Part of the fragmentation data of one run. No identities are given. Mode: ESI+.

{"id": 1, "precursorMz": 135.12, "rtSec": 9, "peaks": [[105.070, 81], [107.049, 183], [107.086, 1000], [109.065, 52], [119.086, 119], [135.117, 554]]}

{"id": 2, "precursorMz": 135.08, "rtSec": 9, "peaks": [[105.070, 105], [107.049, 189], [107.086, 1000], [119.086, 116], [135.080, 280]]}

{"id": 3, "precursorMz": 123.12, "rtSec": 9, "peaks": [[105.034, 334], [108.057, 40], [123.117, 1000]]}

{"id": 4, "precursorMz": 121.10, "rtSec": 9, "peaks": [[103.055, 160], [105.045, 27], [105.070, 487], [119.086, 98], [121.101, 1000]]}

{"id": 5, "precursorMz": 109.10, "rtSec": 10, "peaks": [[107.049, 38], [107.086, 30], [107.100, 13], [109.101, 1000]]}

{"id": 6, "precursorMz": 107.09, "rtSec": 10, "peaks": [[105.045, 458], [105.070, 1000]]}

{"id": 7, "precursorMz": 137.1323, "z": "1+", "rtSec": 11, "peaks": [[109.065, 732], [109.102, 184], [119.049, 54], [119.086, 39], [137.132, 1000]]}

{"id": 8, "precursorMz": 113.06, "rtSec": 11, "peaks": [[108.275, 38], [113.060, 1000]]}

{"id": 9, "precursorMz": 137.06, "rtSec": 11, "peaks": [[105.033, 38], [109.065, 776], [109.101, 301], [119.049, 216], [137.060, 1000]]}

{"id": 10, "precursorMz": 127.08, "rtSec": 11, "peaks": [[109.029, 49], [109.065, 221], [109.101, 1000]]}

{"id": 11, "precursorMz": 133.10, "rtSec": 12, "peaks": [[105.070, 1000], [115.054, 129], [133.101, 701]]}

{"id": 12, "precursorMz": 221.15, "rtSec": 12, "peaks": [[105.070, 331], [109.101, 330], [111.081, 772], [121.065, 338], [137.096, 587], [165.090, 502], [175.148, 711], [193.159, 1000], [206.163, 701], [221.153, 609]]}

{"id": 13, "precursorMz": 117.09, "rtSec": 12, "peaks": [[100.610, 116], [115.054, 615], [117.091, 1000]]}

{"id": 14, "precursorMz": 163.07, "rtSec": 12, "peaks": [[105.034, 1000], [105.070, 102], [107.086, 373], [117.070, 243], [121.065, 325], [121.101, 369], [135.044, 109], [135.081, 179], [145.065, 479], [147.080, 188]]}

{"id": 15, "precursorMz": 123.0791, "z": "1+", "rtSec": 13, "peaks": [[105.034, 560], [108.057, 101], [109.008, 55], [123.080, 1000]]}

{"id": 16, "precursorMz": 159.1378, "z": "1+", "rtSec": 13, "peaks": [[103.054, 60], [103.076, 392], [128.058, 59], [131.085, 103], [159.138, 1000]]}

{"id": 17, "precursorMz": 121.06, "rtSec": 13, "peaks": [[103.055, 389], [105.045, 83], [105.070, 1000], [106.078, 62], [119.085, 191]]}

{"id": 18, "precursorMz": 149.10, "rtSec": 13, "peaks": [[105.034, 437], [107.086, 73], [111.044, 62], [121.029, 1000], [121.040, 134], [121.101, 251], [131.049, 104], [149.096, 126]]}

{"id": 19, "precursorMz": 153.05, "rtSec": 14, "peaks": [[107.086, 646], [109.065, 68], [109.101, 928], [111.044, 218], [111.080, 220], [121.029, 894], [125.060, 253], [125.097, 114], [135.080, 160], [135.117, 1000]]}

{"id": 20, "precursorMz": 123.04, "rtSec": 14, "peaks": [[103.970, 64], [105.034, 1000], [105.045, 126], [105.070, 76], [108.057, 159], [119.043, 73]]}

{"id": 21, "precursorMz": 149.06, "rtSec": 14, "peaks": [[105.034, 396], [107.086, 95], [111.044, 69], [121.028, 996], [121.039, 126], [121.065, 55], [121.101, 315], [131.049, 93], [149.059, 1000]]}

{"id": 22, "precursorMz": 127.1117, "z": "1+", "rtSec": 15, "peaks": [[109.065, 287], [109.101, 1000], [127.112, 253]]}

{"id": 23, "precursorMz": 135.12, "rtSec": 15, "peaks": [[105.070, 85], [107.049, 150], [107.086, 1000], [109.065, 54], [119.086, 99], [135.117, 414]]}

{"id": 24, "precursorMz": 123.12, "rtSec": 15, "peaks": [[105.034, 414], [108.057, 55], [123.117, 1000]]}

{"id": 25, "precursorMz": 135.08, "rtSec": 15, "peaks": [[105.070, 102], [107.049, 177], [107.086, 1000], [109.065, 48], [119.086, 145], [135.080, 256]]}

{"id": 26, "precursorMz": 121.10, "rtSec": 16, "peaks": [[103.054, 209], [105.045, 19], [105.070, 438], [119.085, 81], [121.101, 1000]]}

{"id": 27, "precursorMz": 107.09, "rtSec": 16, "peaks": [[105.045, 410], [105.070, 1000]]}

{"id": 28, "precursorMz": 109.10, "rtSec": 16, "peaks": [[107.049, 31], [107.085, 27], [109.101, 1000]]}

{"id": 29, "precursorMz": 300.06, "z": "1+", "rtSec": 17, "peaks": [[112.001, 33], [228.180, 37], [282.051, 133], [286.027, 131], [300.062, 1000]]}

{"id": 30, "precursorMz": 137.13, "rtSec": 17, "peaks": [[109.065, 649], [109.094, 27], [109.101, 184], [119.049, 68], [119.086, 27], [137.132, 1000]]}

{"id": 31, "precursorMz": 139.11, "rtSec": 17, "peaks": [[111.044, 231], [111.080, 47], [121.028, 1000], [121.065, 48], [121.101, 326], [139.112, 631]]}

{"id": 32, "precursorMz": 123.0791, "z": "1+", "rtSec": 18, "peaks": [[105.034, 561], [105.045, 93], [123.080, 1000]]}

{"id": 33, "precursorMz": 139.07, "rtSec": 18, "peaks": [[111.044, 150], [111.081, 108], [121.028, 1000], [121.064, 56], [121.101, 399]]}

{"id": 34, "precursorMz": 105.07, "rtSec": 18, "peaks": [[103.054, 188], [105.070, 1000]]}

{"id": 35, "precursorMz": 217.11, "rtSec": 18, "peaks": [[101.060, 58], [111.044, 555], [119.086, 85], [129.054, 99], [129.070, 298], [130.032, 66], [155.070, 1000], [173.081, 922], [199.097, 71], [202.077, 116]]}

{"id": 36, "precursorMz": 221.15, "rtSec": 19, "peaks": [[105.070, 542], [109.101, 536], [111.081, 574], [119.086, 330], [121.065, 327], [137.096, 601], [165.091, 593], [175.148, 783], [193.159, 1000], [221.154, 693]]}

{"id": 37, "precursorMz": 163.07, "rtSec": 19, "peaks": [[105.034, 1000], [105.070, 119], [107.086, 508], [117.070, 310], [121.065, 238], [121.101, 307], [135.044, 193], [135.080, 216], [135.117, 277], [145.065, 442]]}

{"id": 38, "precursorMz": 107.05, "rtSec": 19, "peaks": [[105.045, 150], [105.070, 614], [107.049, 1000]]}

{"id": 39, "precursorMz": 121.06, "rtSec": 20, "peaks": [[103.055, 363], [105.070, 1000], [119.085, 144]]}

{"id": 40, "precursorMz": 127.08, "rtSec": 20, "peaks": [[109.065, 217], [109.101, 1000]]}

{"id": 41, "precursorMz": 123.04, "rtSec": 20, "peaks": [[105.034, 1000], [105.045, 222], [105.070, 123], [108.057, 160]]}

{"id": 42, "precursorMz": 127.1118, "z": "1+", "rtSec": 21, "peaks": [[109.065, 315], [109.101, 1000], [127.112, 378]]}

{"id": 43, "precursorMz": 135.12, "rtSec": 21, "peaks": [[105.070, 101], [107.049, 187], [107.086, 1000], [119.086, 131], [135.117, 453]]}

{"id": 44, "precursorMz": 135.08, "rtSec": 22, "peaks": [[105.070, 101], [107.049, 175], [107.086, 1000], [119.086, 104], [135.080, 235]]}

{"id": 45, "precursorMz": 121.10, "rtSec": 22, "peaks": [[103.055, 188], [105.045, 25], [105.070, 490], [119.086, 74], [121.101, 1000]]}

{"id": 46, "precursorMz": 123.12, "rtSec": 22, "peaks": [[105.034, 332], [105.045, 62], [121.101, 40], [123.117, 1000]]}

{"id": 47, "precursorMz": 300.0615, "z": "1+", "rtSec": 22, "peaks": [[122.121, 29], [282.050, 70], [286.028, 113], [300.062, 1000]]}

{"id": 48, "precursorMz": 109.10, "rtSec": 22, "peaks": [[107.049, 31], [107.086, 32], [109.101, 1000]]}

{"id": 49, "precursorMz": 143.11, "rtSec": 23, "peaks": [[101.060, 63], [107.086, 436], [125.060, 91], [125.096, 856], [128.062, 551], [143.106, 1000]]}

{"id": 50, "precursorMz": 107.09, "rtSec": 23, "peaks": [[105.045, 415], [105.070, 1000]]}

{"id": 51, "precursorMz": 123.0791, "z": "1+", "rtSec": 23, "peaks": [[105.034, 513], [105.044, 103], [123.080, 1000]]}

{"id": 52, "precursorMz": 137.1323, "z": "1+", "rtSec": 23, "peaks": [[109.065, 773], [109.101, 255], [119.049, 165], [137.132, 1000]]}

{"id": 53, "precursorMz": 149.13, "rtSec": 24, "peaks": [[105.034, 479], [105.070, 62], [107.050, 41], [107.086, 104], [111.044, 91], [121.028, 1000], [121.101, 296], [131.049, 121], [149.132, 163]]}

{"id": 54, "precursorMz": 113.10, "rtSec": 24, "peaks": [[100.038, 52], [110.860, 60], [113.096, 1000]]}

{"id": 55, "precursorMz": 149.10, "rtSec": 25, "peaks": [[105.034, 445], [107.049, 46], [107.086, 110], [111.044, 76], [121.029, 1000], [121.065, 68], [121.101, 356], [131.049, 142]]}

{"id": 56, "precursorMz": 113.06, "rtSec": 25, "peaks": [[109.060, 33], [113.060, 1000]]}

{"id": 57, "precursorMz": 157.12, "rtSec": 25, "peaks": [[111.044, 116], [111.081, 374], [111.117, 114], [121.101, 424], [129.070, 1000], [139.039, 163], [139.075, 151], [139.112, 491], [142.078, 898], [157.122, 541]]}

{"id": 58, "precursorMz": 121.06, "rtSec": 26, "peaks": [[103.054, 428], [105.045, 49], [105.070, 1000], [119.086, 168]]}

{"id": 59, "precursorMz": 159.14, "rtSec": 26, "peaks": [[103.076, 423], [116.107, 60], [117.071, 87], [120.897, 51], [131.050, 66], [131.085, 62], [149.973, 55], [159.138, 1000]]}

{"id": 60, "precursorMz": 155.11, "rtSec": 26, "peaks": [[109.065, 338], [109.101, 1000], [111.081, 93], [113.060, 86], [119.086, 109], [127.112, 83], [137.059, 86], [137.096, 428], [137.132, 466], [155.106, 279]]}

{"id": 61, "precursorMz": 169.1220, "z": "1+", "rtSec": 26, "peaks": [[107.086, 1000], [109.101, 221], [123.117, 224], [133.101, 89], [141.054, 107], [151.112, 420], [169.122, 151]]}

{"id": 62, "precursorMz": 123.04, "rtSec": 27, "peaks": [[105.034, 1000], [105.045, 157], [108.057, 110]]}

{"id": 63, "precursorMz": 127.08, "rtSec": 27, "peaks": [[109.065, 230], [109.101, 1000]]}

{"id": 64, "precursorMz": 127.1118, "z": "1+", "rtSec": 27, "peaks": [[109.065, 187], [109.101, 1000], [127.112, 224]]}

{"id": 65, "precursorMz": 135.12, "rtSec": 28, "peaks": [[105.070, 107], [107.049, 179], [107.086, 1000], [109.065, 50], [117.070, 47], [119.086, 141], [135.117, 486]]}

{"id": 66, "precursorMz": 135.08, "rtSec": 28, "peaks": [[105.070, 97], [107.049, 170], [107.086, 1000], [117.070, 45], [119.086, 121], [135.080, 231]]}

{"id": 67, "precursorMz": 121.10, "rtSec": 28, "peaks": [[103.055, 209], [105.070, 525], [119.086, 40], [121.101, 1000]]}

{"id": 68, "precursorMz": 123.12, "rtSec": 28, "peaks": [[105.034, 355], [105.045, 45], [123.117, 1000]]}

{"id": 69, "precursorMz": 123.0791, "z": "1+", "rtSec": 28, "peaks": [[105.034, 541], [108.057, 62], [123.080, 1000]]}

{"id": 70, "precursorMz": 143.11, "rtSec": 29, "peaks": [[101.060, 75], [101.095, 62], [107.086, 406], [115.075, 76], [125.060, 161], [125.096, 942], [128.062, 615], [143.107, 1000]]}

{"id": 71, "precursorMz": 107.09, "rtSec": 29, "peaks": [[105.045, 291], [105.070, 1000]]}

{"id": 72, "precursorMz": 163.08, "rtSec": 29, "peaks": [[105.034, 1000], [105.070, 136], [107.085, 483], [117.070, 228], [121.065, 356], [121.101, 422], [135.080, 237], [135.117, 354], [145.065, 537], [149.044, 120]]}

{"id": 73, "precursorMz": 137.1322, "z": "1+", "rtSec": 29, "peaks": [[107.049, 34], [107.086, 32], [109.065, 604], [109.101, 204], [119.049, 68], [137.132, 1000]]}

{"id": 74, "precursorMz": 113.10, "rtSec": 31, "peaks": [[100.889, 73], [103.057, 82], [113.096, 1000]]}

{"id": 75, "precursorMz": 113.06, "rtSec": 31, "peaks": [[111.662, 34], [113.023, 127], [113.060, 1000], [113.096, 680]]}

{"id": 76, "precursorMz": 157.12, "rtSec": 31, "peaks": [[111.044, 177], [111.081, 501], [111.117, 145], [121.101, 466], [128.063, 129], [129.070, 845], [139.039, 116], [139.112, 611], [142.077, 1000], [157.122, 581]]}

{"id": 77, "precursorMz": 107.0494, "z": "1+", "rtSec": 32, "peaks": [[105.045, 130], [105.070, 482], [107.049, 1000]]}

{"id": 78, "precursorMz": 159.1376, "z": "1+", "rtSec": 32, "peaks": [[107.951, 168], [112.967, 52], [113.964, 47], [117.935, 47], [117.960, 90], [125.961, 121], [128.951, 1000], [135.945, 521], [146.961, 366], [153.956, 223]]}

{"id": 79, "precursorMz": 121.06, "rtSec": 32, "peaks": [[113.964, 160], [114.971, 46], [115.970, 1000]]}

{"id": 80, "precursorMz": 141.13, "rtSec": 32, "peaks": [[112.967, 561], [113.964, 451], [114.956, 146], [116.972, 1000], [117.946, 400], [117.966, 633], [117.980, 173], [118.967, 396], [126.972, 537], [135.956, 179]]}

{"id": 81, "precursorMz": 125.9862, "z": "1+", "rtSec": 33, "peaks": [[102.948, 369], [102.970, 1000], [116.973, 44], [120.981, 147]]}

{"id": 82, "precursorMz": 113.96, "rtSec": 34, "peaks": [[100.984, 11], [108.958, 20], [113.964, 1000]]}

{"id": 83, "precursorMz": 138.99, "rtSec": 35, "peaks": [[113.964, 55], [115.970, 1000], [116.972, 138], [121.028, 80]]}

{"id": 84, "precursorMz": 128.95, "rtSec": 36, "peaks": [[101.060, 49], [105.955, 27], [106.004, 20], [111.044, 21], [111.081, 159], [111.969, 22], [114.972, 27], [118.968, 12], [123.966, 22], [128.951, 1000]]}

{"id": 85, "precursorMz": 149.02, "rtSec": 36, "peaks": [[105.034, 207], [107.951, 66], [115.970, 45], [121.028, 146], [121.967, 19], [125.961, 43], [130.966, 130], [131.049, 43], [138.986, 29], [149.023, 1000]]}

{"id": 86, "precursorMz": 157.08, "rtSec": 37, "peaks": [[111.081, 151], [111.117, 54], [115.964, 305], [121.101, 74], [126.956, 375], [133.950, 282], [139.075, 62], [139.111, 221], [144.966, 159], [157.083, 1000]]}

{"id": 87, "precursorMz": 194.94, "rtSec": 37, "peaks": [[107.086, 14], [109.959, 67], [133.086, 21], [141.971, 14], [153.949, 16], [163.076, 19], [171.976, 25], [176.933, 121], [177.163, 60], [194.943, 1000]]}

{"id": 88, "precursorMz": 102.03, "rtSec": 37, "peaks": [[102.022, 115], [102.092, 1000], [102.128, 376]]}

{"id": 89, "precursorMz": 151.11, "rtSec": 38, "peaks": [[100.025, 165], [105.070, 120], [107.086, 548], [109.065, 98], [109.101, 141], [110.009, 264], [117.966, 91], [128.019, 1000], [146.030, 123], [151.112, 230]]}

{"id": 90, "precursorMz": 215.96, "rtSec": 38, "peaks": [[174.937, 103], [192.948, 1000], [210.939, 40], [215.964, 216]]}

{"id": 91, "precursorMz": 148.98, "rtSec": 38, "peaks": [[105.034, 1000], [107.951, 300], [115.970, 359], [121.029, 813], [121.039, 116], [125.961, 165], [130.966, 568], [131.049, 213], [138.985, 174], [148.977, 719]]}

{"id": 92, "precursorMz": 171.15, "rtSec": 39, "peaks": [[102.055, 16], [107.086, 34], [111.044, 18], [125.096, 34], [135.116, 18], [141.970, 68], [142.980, 31], [153.091, 29], [153.127, 30], [171.149, 1000]]}

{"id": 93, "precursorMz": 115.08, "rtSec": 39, "peaks": [[103.339, 1000]]}

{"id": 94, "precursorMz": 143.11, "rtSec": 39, "peaks": [[102.013, 168], [113.964, 143], [114.966, 282], [116.966, 122], [117.966, 116], [118.962, 89], [120.024, 1000], [125.096, 66], [132.976, 91], [143.107, 96]]}

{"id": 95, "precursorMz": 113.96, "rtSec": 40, "peaks": [[108.958, 127], [113.964, 1000]]}

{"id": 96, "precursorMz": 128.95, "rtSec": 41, "peaks": [[101.026, 27], [101.061, 62], [105.955, 26], [111.081, 201], [114.972, 37], [118.963, 19], [128.951, 1000]]}

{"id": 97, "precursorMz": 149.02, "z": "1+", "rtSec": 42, "peaks": [[105.034, 188], [107.951, 56], [115.970, 54], [121.028, 175], [121.101, 22], [125.961, 38], [130.966, 104], [131.049, 46], [138.986, 30], [149.023, 1000]]}

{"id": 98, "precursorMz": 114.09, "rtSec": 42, "peaks": [[108.958, 60], [114.092, 1000]]}

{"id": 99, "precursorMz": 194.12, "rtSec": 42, "peaks": [[107.049, 34], [118.954, 74], [135.044, 338], [141.970, 464], [142.978, 154], [147.957, 72], [152.962, 56], [156.957, 66], [170.973, 701], [194.117, 1000]]}

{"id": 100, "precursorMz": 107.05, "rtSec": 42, "peaks": [[105.045, 111], [105.070, 856], [107.049, 1000]]}

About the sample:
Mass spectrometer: qExactive
Run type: blank
Method: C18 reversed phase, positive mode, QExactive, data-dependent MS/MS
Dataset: Fermentation Festival Samples GNPS
